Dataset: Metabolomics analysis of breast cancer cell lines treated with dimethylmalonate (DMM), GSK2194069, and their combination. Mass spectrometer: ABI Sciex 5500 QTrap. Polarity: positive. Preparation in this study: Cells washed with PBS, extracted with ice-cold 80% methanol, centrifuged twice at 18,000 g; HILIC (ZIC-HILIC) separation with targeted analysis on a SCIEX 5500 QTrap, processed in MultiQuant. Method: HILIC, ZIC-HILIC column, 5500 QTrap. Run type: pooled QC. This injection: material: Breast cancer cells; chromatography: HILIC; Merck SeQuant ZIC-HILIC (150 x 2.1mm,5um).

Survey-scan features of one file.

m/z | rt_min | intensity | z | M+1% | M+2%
86.096 | 3.60 | 7.4e3 | - | - | -
86.096 | 4.35 | 7.1e6 | - | - | -
456.800 | 4.36 | 9.9e3 | - | - | -
69.070 | 4.38 | 5.9e6 | - | - | -
122.027 | 6.14 | 1.6e5 | - | - | -
90.055 | 6.36 | 1.3e6 | - | - | -
76.039 | 6.92 | 4.1e5 | - | - | -
60.080 | 10.16 | 3.3e6 | - | - | -
60.080 | 11.37 | 1.0e5 | - | - | -
60.080 | 13.06 | 2.1e4 | - | - | -
